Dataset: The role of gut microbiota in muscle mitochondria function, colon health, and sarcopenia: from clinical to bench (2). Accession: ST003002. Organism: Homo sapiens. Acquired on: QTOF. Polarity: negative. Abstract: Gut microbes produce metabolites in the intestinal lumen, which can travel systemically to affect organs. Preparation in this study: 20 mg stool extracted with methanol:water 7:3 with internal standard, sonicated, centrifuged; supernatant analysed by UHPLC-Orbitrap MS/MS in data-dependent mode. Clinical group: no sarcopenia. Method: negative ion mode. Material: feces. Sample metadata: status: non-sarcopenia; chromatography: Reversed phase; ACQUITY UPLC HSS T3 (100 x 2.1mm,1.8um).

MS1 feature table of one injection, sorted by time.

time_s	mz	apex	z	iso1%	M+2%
285	654.310	7.6e2	-	-	-
285	353.126	6.0e2	-	-	-
285	484.208	5.3e2	-	-	-
285	674.277	5.1e2	-	-	-
285	690.244	4.0e2	-	-	-
285	709.249	3.8e2	-	-	-
285	415.118	3.3e2	-	-	-
285	514.892	3.1e2	-	-	-
286	545.311	5.6e2	-	-	-
286	611.282	4.7e2	-	-	-
286	627.279	4.0e2	-	-	-
286	647.256	3.8e2	-	-	-
286	252.002	3.4e2	-	-	-
286	487.235	3.2e2	-	-	-
286	625.273	1.0e3	-	-	-
286	621.292	5.4e2	-	-	-
286	707.234	4.8e2	-	-	-
287	422.108	7.9e2	-	-	-
287	688.230	6.0e2	-	-	-
287	345.097	4.3e2	-	-	-
287	623.304	4.0e2	-	-	-
287	603.280	3.8e2	-	-	-
287	543.295	9.6e2	-	-	-
287	672.262	8.9e2	1	38	-
287	609.267	4.7e2	-	-	-
287	359.113	4.0e2	-	-	-
289	319.165	1.1e3	-	-	-
289	269.092	8.4e2	-	-	-
289	648.265	7.7e2	1	45	-
289	382.161	2.9e2	-	-	-
289	255.114	1.0e3	-	-	-
289	619.310	9.1e2	-	-	-
289	317.197	5.9e2	-	-	-
289	498.186	4.1e2	-	-	-
289	621.245	2.6e2	-	-	-
290	683.236	3.5e2	-	-	-
291	296.617	1.1e3	2	39	-
291	506.348	7.8e2	-	-	-
291	387.183	6.8e2	-	-	-
292	345.227	7.1e2	-	-	-
292	482.303	6.1e2	-	-	-
292	500.202	5.5e2	-	-	-
292	210.949	3.0e2	-	-	-
293	343.118	9.1e2	-	-	-
293	423.077	3.6e2	-	-	-
293	443.174	3.4e2	-	-	-
293	372.180	8.8e2	-	-	-
293	317.113	7.4e2	-	-	-
293	245.564	5.5e2	-	-	-
293	414.122	5.3e2	-	-	-
293	301.201	3.5e2	-	-	-
294	617.296	9.8e2	1	38	-
294	195.067	6.3e2	-	-	-
294	549.232	4.0e2	-	-	-
294	115.077	5.7e2	-	-	-
294	459.168	3.1e2	-	-	-
295	222.832	6.4e2	-	-	-
295	342.171	3.6e2	-	-	-
295	179.841	5.6e2	-	-	-
296	247.155	3.3e2	-	-	-
296	255.150	5.1e2	-	-	-
297	138.020	1.3e3	-	-	-
297	254.948	3.1e2	-	-	-
297	615.279	3.2e2	-	-	-
298	500.203	4.8e2	-	-	-
298	187.862	3.8e2	-	-	-
298	501.209	3.0e2	-	-	-
298	659.269	1.1e3	1	41	-
298	177.845	5.6e2	-	-	-
299	211.946	3.6e2	-	-	-
299	543.261	3.0e2	-	-	-
299	197.930	2.6e2	-	-	-
299	281.248	4.9e2	-	-	-
299	253.827	3.9e2	-	-	-
300	268.953	3.3e2	-	-	-
300	417.904	8.8e2	-	-	-
300	357.061	3.5e2	-	-	-
300	168.914	2.7e2	-	-	-
301	415.906	8.6e2	-	-	-
301	149.025	5.7e2	-	-	-
301	201.889	3.9e2	-	-	-
301	420.093	3.6e2	-	-	-
301	253.135	5.6e2	-	-	-
301	232.059	4.7e2	-	-	-
301	498.187	4.7e2	-	-	-
301	110.984	2.9e2	-	-	-
301	211.000	2.8e2	-	-	-
302	443.173	1.0e3	-	-	-
302	395.209	4.2e2	-	-	-
302	173.013	4.1e2	-	-	-
302	391.178	3.3e2	-	-	-
302	343.212	2.9e2	-	-	-
303	501.209	5.5e2	-	-	-
303	245.139	4.6e2	-	-	-
303	603.279	3.0e2	-	-	-
304	349.001	4.1e2	-	-	-
304	252.573	7.0e2	-	-	-
305	561.196	8.1e2	-	-	-
305	287.056	4.4e2	-	-	-
306	301.201	4.1e2	-	-	-
306	485.214	6.6e2	-	-	-
306	565.321	4.3e2	-	-	-
307	122.894	3.6e2	-	-	-
307	406.113	9.2e2	-	-	-
307	450.296	3.9e2	-	-	-
307	983.990	3.8e2	-	-	-
307	268.953	3.3e2	-	-	-
307	505.956	3.2e2	-	-	-
308	343.118	8.4e2	-	-	-
308	257.139	8.2e2	-	-	-
308	407.279	7.4e2	-	-	-
308	379.094	4.7e2	-	-	-
308	254.949	3.4e2	-	-	-
308	103.920	3.2e2	-	-	-
308	359.170	5.7e2	-	-	-
308	503.959	2.8e2	-	-	-
309	304.077	1.1e3	-	-	-
309	420.093	6.2e2	-	-	-
309	273.170	5.2e2	-	-	-
309	390.057	4.9e2	-	-	-
310	447.205	3.8e2	-	-	-
310	213.112	3.5e2	-	-	-
310	391.178	3.1e2	-	-	-
310	201.834	1.2e3	-	-	-
310	287.611	3.5e2	-	-	-
311	439.069	6.7e2	-	-	-
311	981.015	3.5e2	-	-	-
311	261.813	2.5e2	-	-	-
311	184.879	2.8e2	-	-	-
312	127.871	4.7e2	-	-	-
312	415.177	4.0e2	-	-	-
312	569.313	6.4e2	-	-	-
312	368.016	5.5e2	-	-	-
312	215.129	4.5e2	-	-	-
313	224.061	3.6e2	-	-	-
313	198.808	2.9e2	-	-	-
313	253.827	4.1e2	-	-	-
314	501.208	1.3e3	1	36	-
314	415.102	5.6e2	-	-	-
315	166.866	5.8e2	-	-	-
315	629.259	1.0e3	1	40	-
315	357.100	8.4e2	-	-	-
315	583.254	6.0e2	-	-	-
315	585.269	4.0e2	-	-	-
316	168.030	6.4e2	-	-	-
316	103.921	3.1e2	-	-	-
316	520.908	2.9e2	-	-	-
317	443.255	5.8e2	-	-	-
317	603.280	3.1e2	-	-	-
317	256.822	5.1e2	-	-	-
317	423.075	4.7e2	-	-	-
317	363.941	2.6e2	-	-	-
318	203.832	7.1e2	-	-	-
318	296.617	4.2e2	-	-	-
318	373.186	3.7e2	-	-	-
318	370.067	1.1e3	-	-	-
318	188.072	7.8e2	-	-	-
318	323.067	6.7e2	-	-	-
318	408.119	5.0e2	-	-	-
318	263.081	4.4e2	-	-	-
318	343.047	3.5e2	-	-	-
319	464.300	1.1e3	-	-	-
319	201.802	1.0e3	-	-	-
319	583.292	3.1e2	-	-	-
319	255.121	2.9e2	-	-	-
319	394.198	1.1e3	-	-	-
319	415.176	4.0e2	-	-	-
319	103.977	3.0e2	-	-	-
320	429.194	1.2e3	-	-	-
320	494.293	7.5e2	-	-	-
320	423.039	4.3e2	-	-	-
320	184.877	3.4e2	-	-	-
320	115.077	4.5e2	-	-	-
321	437.053	1.2e3	1	22	-
321	149.060	8.7e2	-	-	-
321	603.280	4.1e2	-	-	-
321	199.761	2.7e2	-	-	-
322	379.212	7.9e2	-	-	-
322	445.189	5.5e2	-	-	-
322	299.979	4.9e2	-	-	-
322	211.133	4.8e2	-	-	-
323	243.160	4.4e2	-	-	-
323	217.851	5.3e2	-	-	-
323	381.226	4.2e2	-	-	-
323	249.978	2.6e2	-	-	-
324	211.000	2.7e2	-	-	-
324	297.983	6.8e2	-	-	-
325	343.212	5.6e2	-	-	-
325	354.101	1.0e3	-	-	-
325	200.905	3.0e2	-	-	-
326	194.928	1.1e3	-	-	-
326	511.283	4.6e2	-	-	-
326	574.278	4.1e2	-	-	-
326	181.124	3.6e2	-	-	-
326	158.847	4.3e2	-	-	-
326	363.941	3.4e2	-	-	-
327	253.065	3.4e2	-	-	-
327	981.015	3.3e2	-	-	-
327	160.814	3.1e2	-	-	-
328	287.612	6.2e2	-	-	-
